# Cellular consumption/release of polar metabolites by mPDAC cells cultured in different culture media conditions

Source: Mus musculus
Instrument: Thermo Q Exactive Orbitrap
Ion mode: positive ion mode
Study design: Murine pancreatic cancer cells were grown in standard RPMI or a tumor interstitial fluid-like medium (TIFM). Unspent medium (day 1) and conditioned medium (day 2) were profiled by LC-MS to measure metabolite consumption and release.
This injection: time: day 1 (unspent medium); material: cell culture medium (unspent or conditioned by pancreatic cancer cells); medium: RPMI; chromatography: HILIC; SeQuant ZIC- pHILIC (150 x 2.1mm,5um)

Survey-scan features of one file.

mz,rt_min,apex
185.165,6.54,4.7e6
132.116,6.54,2.1e6
132.089,6.54,1.8e6
199.181,6.54,7.3e5
212.096,6.56,4.7e7
168.097,6.56,4.5e6
194.085,6.56,2.4e6
214.091,6.56,2.3e6
132.102,6.58,7.5e8
86.097,6.58,3.2e7
173.129,6.58,9.3e6
138.122,6.58,2.8e6
370.234,6.58,2.8e6
133.100,6.60,2.1e6
141.114,6.60,8.1e5
171.113,6.62,8.3e6
132.107,6.62,5.9e6
132.110,6.62,1.5e6
132.118,6.62,1.1e6
469.437,6.62,6.5e5
213.099,6.64,3.4e6
132.098,6.66,4.0e6
343.190,6.66,2.3e6
141.040,6.66,9.2e5
132.120,6.66,6.8e5
404.171,6.68,2.4e6
140.037,6.70,8.9e5
141.034,6.72,2.1e7
273.077,6.72,1.3e7
312.112,6.72,6.4e6
295.059,6.72,3.5e6
336.085,6.72,1.2e6
294.101,6.72,1.1e6
150.052,6.74,6.6e5
104.053,6.82,1.5e6
155.075,6.86,2.5e6
150.059,6.88,2.1e8
133.032,6.88,3.0e7
151.058,6.88,1.2e6
191.085,6.88,6.7e5
205.098,6.92,2.5e7
188.071,6.92,1.8e7
150.053,6.92,1.4e6
150.052,6.94,1.5e6
104.053,6.96,1.6e6
146.060,6.96,6.8e5
104.071,7.08,1.1e7
130.050,7.20,3.1e6
280.140,7.22,2.9e7
262.129,7.22,8.2e6
135.067,7.22,2.4e6
367.151,7.26,2.6e6
104.071,7.32,1.1e7
165.097,7.34,1.2e7
147.086,7.34,4.2e6
278.124,7.34,3.5e6
344.135,7.40,1.1e6
190.108,7.46,5.5e6
139.051,7.46,3.5e6
157.074,7.48,9.7e5
163.081,7.54,2.2e6
261.091,7.56,9.9e5
265.159,7.60,5.3e6
72.081,7.60,4.6e6
263.153,7.60,1.1e6
136.107,7.62,1.5e6
118.087,7.68,1.5e8
119.090,7.68,7.9e6
72.081,7.68,7.5e6
123.103,7.68,4.4e6
329.175,7.70,7.0e5
251.119,7.72,4.4e6
159.113,7.72,3.1e6
278.137,7.72,9.9e5
118.090,7.72,7.6e5
278.124,7.76,1.6e8
260.114,7.76,2.6e7
242.103,7.76,7.8e5
300.106,7.76,7.4e5
232.118,7.76,6.6e5
70.065,7.92,9.5e6
81.045,7.92,1.1e6
183.116,7.94,8.8e6
121.088,7.96,2.2e8
116.066,7.98,4.0e6
116.058,7.98,1.6e6
116.064,7.98,1.4e6
116.056,7.98,1.0e6
116.090,7.98,8.9e5
118.078,7.98,6.8e5
116.067,8.00,4.1e6
117.068,8.00,2.4e6
116.081,8.00,1.5e6
116.087,8.00,9.2e5
116.053,8.00,8.3e5
116.038,8.00,7.2e5
70.065,8.02,1.6e7
157.098,8.02,5.1e6
122.085,8.02,7.1e5
116.071,8.04,7.5e8
121.088,8.04,2.6e8
117.074,8.04,4.1e7
120.084,8.04,7.5e6
231.134,8.04,7.2e6
236.151,8.04,4.2e6
74.079,8.04,3.8e6
162.114,8.06,1.7e6
327.159,8.06,1.6e6
122.081,8.07,1.4e7
116.077,8.07,1.7e6
116.061,8.07,7.4e5
116.075,8.09,5.8e6
438.228,8.09,1.7e6
116.078,8.09,1.0e6
116.084,8.09,9.5e5
197.151,8.13,1.2e6
158.093,8.15,2.1e6
510.218,8.15,2.0e6
175.120,8.15,1.2e6
509.222,8.15,1.0e6
449.120,8.15,7.8e5
340.191,8.17,8.0e6
339.195,8.17,1.8e6
155.093,8.17,1.1e6
180.075,8.19,3.1e7
345.146,8.19,1.8e7
136.076,8.19,7.4e6
344.150,8.19,3.8e6
323.164,8.19,2.3e6
221.102,8.19,1.8e6
279.093,8.19,1.8e6
504.239,8.19,1.4e6
147.044,8.19,1.1e6
361.120,8.19,1.0e6
123.044,8.19,9.7e5
139.098,8.19,8.4e5
444.165,8.19,7.0e5
182.082,8.21,6.7e7
165.055,8.21,6.8e6
223.108,8.21,1.2e6
191.112,8.21,9.1e5
104.071,8.23,1.5e7
105.043,8.23,2.6e6
179.072,8.23,8.9e5
234.078,8.25,3.9e6
194.085,8.25,1.5e6
366.117,8.25,9.4e5
344.135,8.27,8.4e6
284.049,8.27,1.7e6
326.124,8.27,1.1e6
345.138,8.35,9.0e5
148.043,8.49,1.0e6
399.177,8.63,9.9e5
171.070,8.65,1.8e7
328.107,8.67,1.5e6
166.054,8.69,6.7e6
108.084,8.69,1.6e6
154.044,8.69,1.2e6
193.053,8.69,7.8e5
314.085,8.69,7.6e5
274.093,8.71,8.6e5
106.087,8.75,7.1e5
235.121,8.81,1.6e6
104.071,8.89,1.2e7
309.130,8.97,6.8e5
282.119,9.03,2.5e6
264.108,9.03,6.5e5
713.067,9.13,1.6e6
711.070,9.13,1.2e6
717.062,9.13,7.2e5
709.073,9.15,6.4e5
174.088,9.21,2.1e6
294.119,9.23,6.0e6
180.108,9.23,2.7e6
137.083,9.25,1.5e7
276.108,9.25,1.1e6
119.072,9.25,8.2e5
148.118,9.27,1.7e7
318.130,9.27,6.9e6
130.107,9.27,3.1e6
110.071,9.27,8.9e5
156.068,9.27,7.5e5
278.124,9.27,6.9e5
147.115,9.29,7.1e5
131.091,9.29,6.4e5
120.066,9.33,8.4e7
104.071,9.33,1.1e7
124.079,9.33,7.6e6
102.055,9.33,2.7e6
74.060,9.33,1.8e6
190.108,9.35,3.1e6
110.072,9.35,2.7e6
156.070,9.37,2.0e6
163.094,9.37,9.9e5
194.085,9.39,1.6e6
156.077,9.41,3.2e8
162.097,9.41,8.8e7
110.072,9.41,3.6e6
161.094,9.41,3.5e6
178.059,9.41,1.5e6
132.076,9.41,7.8e5
157.074,9.43,3.2e6
115.088,9.43,2.0e6
301.172,9.47,4.0e6
199.111,9.47,9.7e5
266.138,9.49,5.6e7
258.111,9.49,3.7e6
132.060,9.49,2.3e6
288.119,9.49,9.4e5
370.111,9.49,8.7e5
268.142,9.49,7.4e5
265.134,9.53,3.5e6
213.099,9.53,2.9e6
454.187,9.53,6.5e5
133.063,9.55,1.7e6
343.154,9.55,1.1e6
246.170,9.55,9.4e5
114.055,9.55,6.9e5
132.066,9.57,4.7e8
309.130,9.57,5.9e7
86.060,9.57,2.5e6
291.119,9.58,2.7e6
273.109,9.58,1.7e6
134.092,9.58,8.8e5
173.092,9.58,7.8e5
93.065,9.60,2.3e7
132.061,9.60,3.3e6
132.070,9.60,2.7e6
132.082,9.60,1.3e6
90.055,9.60,9.4e5
129.066,9.62,6.2e6
134.083,9.62,4.4e6
214.091,9.62,1.8e6
212.096,9.64,4.0e7
391.102,9.64,4.3e6
203.053,9.64,4.0e6
234.078,9.64,1.7e6
132.051,9.64,1.1e6
386.147,9.66,3.0e6
307.027,9.66,2.4e6
244.080,9.66,1.5e6
217.130,9.68,8.6e6
390.106,9.68,1.2e6
105.043,9.68,9.2e5
385.151,9.68,8.8e5
284.080,9.68,6.9e5
225.157,9.68,6.4e5
198.098,9.70,5.0e6
302.072,9.70,2.0e6
84.045,9.72,5.9e6
180.087,9.72,3.5e6
169.059,9.76,2.0e7
358.105,9.76,1.3e6
130.062,9.76,9.1e5
185.033,9.76,8.1e5
151.048,9.76,7.4e5
174.076,9.78,1.9e6
159.561,9.78,1.1e6
130.044,9.80,3.0e6
130.043,9.80,1.3e6
102.055,9.80,9.1e5
315.128,9.80,8.5e5
150.084,9.80,6.9e5
147.060,9.82,3.9e6
147.096,9.82,3.6e6
152.087,9.82,1.5e6
130.035,9.82,1.4e6
147.123,9.82,1.1e6
638.250,9.82,1.0e6
147.108,9.82,6.4e5
171.077,9.84,2.8e7
101.071,9.84,5.6e6
176.094,9.84,3.2e6
131.047,9.84,1.6e6
341.048,9.84,8.4e5
159.504,9.84,7.9e5
553.955,9.84,7.1e5
159.620,9.84,6.9e5
147.077,9.86,1.7e9
130.050,9.86,6.0e8
148.080,9.86,9.7e7
135.067,9.86,4.3e7
84.045,9.86,1.4e7
146.093,9.86,5.6e6
154.098,9.86,1.6e6
159.563,9.86,1.5e6
298.163,9.86,1.1e6
152.094,9.88,2.1e8
293.146,9.88,5.3e6
153.090,9.88,1.4e6
102.055,9.88,1.1e6
85.052,9.88,7.2e5
74.024,9.88,7.0e5
75.032,9.88,7.0e5
424.007,9.88,6.9e5
662.497,9.88,6.6e5
216.327,9.88,6.4e5
151.090,9.90,7.2e6
147.099,9.90,2.4e6
685.187,9.90,2.0e6
147.053,9.90,1.8e6
147.056,9.90,1.7e6
88.058,9.90,1.4e6
130.058,9.90,1.1e6
130.068,9.90,8.6e5
315.199,9.90,7.9e5
131.022,9.90,7.8e5
130.031,9.90,7.2e5
350.414,9.90,6.5e5
147.071,9.92,9.2e6
147.092,9.92,2.4e6
147.063,9.92,1.8e6
358.165,9.92,1.5e6
152.088,9.92,1.3e6
130.046,9.94,3.2e6
147.064,9.94,1.3e6
130.063,9.94,1.1e6
129.026,9.96,1.6e7
147.084,9.96,7.9e6
130.054,9.96,6.4e6
130.056,9.96,3.9e6
147.094,9.96,2.5e6
146.053,9.96,1.4e6
295.114,9.96,9.5e5
147.096,9.98,2.0e6
129.076,10.00,9.5e5
74.097,10.00,7.3e5
133.061,10.02,4.3e7
182.132,10.02,3.6e6
268.103,10.02,2.2e6
170.053,10.02,1.1e6
130.037,10.02,8.1e5
250.093,10.02,7.3e5
137.075,10.04,2.3e6
151.008,10.05,8.7e5
176.103,10.07,6.4e5
197.095,10.09,4.6e6
155.043,10.09,3.4e6
93.065,10.09,1.6e6
84.045,10.15,2.1e6
162.077,10.15,1.3e6
108.084,10.17,8.6e6
109.060,10.21,7.6e6
106.050,10.21,7.5e6
78.046,10.23,8.1e6
157.080,10.23,1.5e6
130.046,10.23,6.4e5
203.114,10.25,1.1e7
234.078,10.25,9.6e5
109.060,10.31,1.8e7
106.050,10.31,1.7e7
146.082,10.33,1.9e6
76.040,10.33,1.7e6
119.073,10.33,1.6e6
153.078,10.35,1.2e8
78.046,10.35,2.5e7
148.061,10.35,2.4e7
84.045,10.35,1.1e6
88.058,10.35,8.1e5
128.071,10.37,6.9e5
189.091,10.39,1.4e6
148.061,10.43,5.0e7
135.067,10.43,2.5e7
152.074,10.43,7.9e6
176.094,10.43,3.9e6
88.058,10.43,1.5e6
197.042,10.43,8.8e5
134.064,10.43,8.3e5
154.075,10.43,8.3e5
364.166,10.43,7.6e5
153.078,10.45,2.5e8
181.120,10.47,2.2e6
106.069,10.47,1.0e6
182.124,10.49,5.8e7
204.106,10.49,2.1e6
153.085,10.49,1.4e6
164.093,10.49,7.1e5
183.121,10.49,6.6e5
165.097,10.51,1.7e7
271.142,10.51,5.0e6
206.124,10.51,1.2e6
176.103,10.51,7.6e5
220.082,10.57,1.1e6
168.097,10.59,4.9e6
238.093,10.61,1.0e6
150.086,10.61,6.7e5
138.059,10.63,4.3e7
134.045,10.63,1.3e7
104.107,10.63,1.1e7
137.055,10.63,9.5e5
182.023,10.65,1.2e6
281.138,10.67,1.5e6
104.107,10.69,2.7e7
104.071,10.75,8.5e6
310.114,10.75,5.4e6
300.188,10.75,7.2e5
292.103,10.77,1.1e6
104.107,10.81,7.2e7
255.147,10.83,9.5e5
212.106,10.83,6.8e5
